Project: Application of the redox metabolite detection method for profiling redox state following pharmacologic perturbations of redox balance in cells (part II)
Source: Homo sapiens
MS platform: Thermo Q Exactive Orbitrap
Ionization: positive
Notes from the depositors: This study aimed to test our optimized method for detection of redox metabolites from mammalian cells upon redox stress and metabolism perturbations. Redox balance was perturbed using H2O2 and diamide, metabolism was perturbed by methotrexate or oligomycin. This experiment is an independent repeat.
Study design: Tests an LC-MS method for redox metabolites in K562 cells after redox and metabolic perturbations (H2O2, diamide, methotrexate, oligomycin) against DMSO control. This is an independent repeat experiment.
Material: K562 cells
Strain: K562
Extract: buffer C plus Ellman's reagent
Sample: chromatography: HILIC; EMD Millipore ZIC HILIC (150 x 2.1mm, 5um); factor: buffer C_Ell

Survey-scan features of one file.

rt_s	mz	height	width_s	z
5	74.096	8.8e7	9	-
28	130.159	4.8e6	21	-
29	124.087	4.5e6	8	-
29	139.123	1.5e6	17	-
31	74.096	6.4e7	6	-
37	74.096	6.6e7	12	-
37	102.128	3.1e6	59	-
40	74.096	6.0e7	6	-
46	74.096	5.9e7	10	-
46	130.159	5.3e6	39	-
49	124.087	4.6e6	58	-
50	139.123	1.3e6	6	-
52	74.096	5.6e7	9	-
58	74.096	4.8e7	7	-
62	74.096	4.9e7	6	-
66	74.096	4.9e7	11	-
75	74.096	4.8e7	7	-
81	146.165	1.2e6	86	-
86	74.096	4.8e7	15	-
97	855.966	2.8e6	9	3
97	749.527	1.4e6	13	-
99	701.190	3.2e7	9	3
99	720.537	3.2e7	9	3
99	681.842	2.9e7	9	3
99	662.496	2.7e7	9	3
99	739.885	2.7e7	9	3
99	643.148	2.1e7	9	3
99	759.231	1.9e7	9	3
99	623.801	1.8e7	9	3
99	778.578	1.4e7	9	3
99	865.620	1.3e7	19	1
99	604.454	1.3e7	9	3
99	797.926	8.7e6	9	3
99	617.714	8.0e6	9	-
99	603.204	7.8e6	9	2
99	588.693	6.9e6	9	2
99	602.953	6.7e6	9	2
99	926.685	6.5e6	9	2
99	897.664	6.4e6	9	2
99	632.224	6.2e6	9	-
99	955.705	6.1e6	9	2
99	817.274	6.0e6	9	3
99	836.954	5.9e6	9	-
99	617.463	5.7e6	9	2
99	585.107	5.4e6	9	3
99	588.443	5.3e6	11	2
99	646.735	5.2e6	9	-
99	646.985	5.0e6	9	-
99	631.973	5.0e6	9	2
99	837.289	4.4e6	11	-
99	850.601	4.3e6	17	-
99	574.183	4.1e6	11	-
99	661.245	4.1e6	9	2
99	840.124	4.1e6	9	-
99	868.643	4.0e6	9	2
99	676.006	3.8e6	9	-
99	574.434	3.6e6	11	-
99	646.484	3.6e6	9	1
99	573.932	3.1e6	11	-
99	984.727	3.1e6	11	2
99	848.622	3.0e6	17	1
99	618.215	3.0e6	9	-
99	660.994	2.9e6	9	2
99	559.672	2.9e6	11	-
99	750.538	2.9e6	17	1
99	675.755	2.5e6	13	-
99	690.266	2.5e6	9	-
99	566.094	2.5e6	9	3
99	207.174	2.4e6	11	-
99	811.103	2.4e6	9	2
99	675.505	2.3e6	9	-
99	805.544	2.2e6	11	-
99	875.650	2.2e6	9	-
99	724.525	2.0e6	21	1
99	632.727	2.0e6	11	-
99	766.534	1.9e6	19	1
99	719.539	1.8e6	23	-
99	757.521	1.8e6	9	-
99	647.237	1.8e6	11	-
99	748.524	1.7e6	17	-
99	875.983	1.7e6	11	-
99	752.557	1.6e6	9	1
99	704.776	1.4e6	9	-
99	768.550	1.4e6	28	1
99	790.540	1.3e6	11	-
99	574.685	1.3e6	11	-
99	813.508	1.3e6	11	-
99	764.521	1.2e6	15	-
101	808.554	2.2e8	13	1
101	836.584	1.1e8	15	1
101	791.528	5.5e7	13	1
101	822.533	5.2e7	13	1
101	792.559	2.2e7	11	1
101	391.283	1.5e7	11	1
101	820.590	1.5e7	13	1
101	822.570	1.3e7	15	1
101	794.537	1.2e7	11	1
101	775.532	1.1e7	11	1
101	806.570	9.8e6	15	1
101	447.346	9.1e6	13	1
101	773.516	9.0e6	13	1
101	436.341	8.3e6	15	1
101	810.597	7.6e6	17	1
101	787.497	7.5e6	13	1
101	89.839	7.3e6	13	-
101	84.507	6.8e6	9	-
101	429.335	6.8e6	13	1
101	834.600	6.7e6	17	1
101	89.837	6.1e6	13	-
101	838.528	5.1e6	11	1
101	225.184	4.5e6	13	-
101	443.314	4.3e6	13	1
101	768.586	4.2e6	19	1
101	832.583	4.1e6	17	1
101	464.372	3.6e6	13	1
101	777.510	3.5e6	11	1
101	92.954	3.5e6	15	-
101	89.950	3.4e6	13	-
101	149.023	3.4e6	15	-
101	756.551	3.0e6	17	1
101	92.952	3.0e6	15	-
101	805.506	2.8e6	11	1
101	89.949	2.8e6	13	-
101	769.486	2.6e6	13	1
101	778.542	2.5e6	11	-
101	755.507	1.9e6	11	-
101	93.065	1.7e6	15	-
101	549.341	1.6e6	11	-
101	742.571	1.6e6	19	-
101	716.521	1.5e6	26	-
101	87.947	1.5e6	11	-
101	91.392	1.5e6	11	-
101	93.063	1.5e6	15	-
101	531.331	1.5e6	11	-
101	87.946	1.4e6	11	-
101	773.479	1.4e6	8	-
101	761.514	1.4e6	13	-
101	91.391	1.3e6	11	-
101	559.422	1.3e6	13	2
101	722.508	1.3e6	15	-
103	760.582	2.5e8	21	1
103	786.598	9.4e7	19	1
103	732.552	8.9e7	19	1
103	758.567	5.2e7	17	-
103	864.616	2.5e7	19	-
103	784.582	1.5e7	17	1
103	782.567	1.0e7	17	1
103	744.588	9.0e6	21	1
103	704.521	8.4e6	17	1
103	84.508	8.0e6	17	-
103	814.629	7.0e6	21	-
103	730.536	6.2e6	17	1
103	772.582	4.7e6	19	1
103	812.612	4.4e6	19	1
103	744.551	4.0e6	26	1
103	718.536	4.0e6	21	-
103	780.552	3.8e6	17	-
103	772.618	3.7e6	21	-
103	794.601	3.5e6	19	1
103	84.620	3.4e6	21	-
103	87.399	2.8e6	21	-
103	766.571	2.8e6	17	1
103	84.619	2.7e6	19	-
103	87.398	2.4e6	19	-
103	851.604	2.4e6	15	-
103	770.602	2.3e6	21	1
103	878.595	1.7e6	19	-
103	84.285	1.5e6	17	-
103	785.482	1.5e6	11	-
103	693.560	1.4e6	15	-
103	774.633	1.3e6	25	-
103	84.283	1.3e6	17	-
103	87.511	1.2e6	21	-
105	706.536	2.7e7	19	1
105	850.564	2.2e7	19	1
105	746.603	1.7e7	21	1
105	393.285	1.3e7	13	1
105	718.572	9.3e6	21	1
105	746.567	8.2e6	19	1
105	678.504	4.4e6	15	1
105	421.316	4.3e6	15	1
105	716.556	2.7e6	19	1
105	81.394	2.7e6	19	-
105	690.541	2.3e6	15	1
105	81.393	2.2e6	19	-
105	792.589	1.9e6	15	1
105	776.576	1.5e6	15	-
105	867.627	1.4e6	11	-
107	703.573	1.8e7	21	1
107	442.036	1.6e7	11	1
107	449.347	1.2e7	15	1
107	84.509	7.1e6	13	-
107	701.557	5.0e6	15	1
107	376.258	4.2e6	13	1
107	720.587	4.0e6	17	1
107	774.597	3.7e6	21	1
107	815.633	3.1e6	23	1
107	866.559	2.5e6	17	1
107	773.622	1.7e6	23	-
107	675.541	1.5e6	17	1
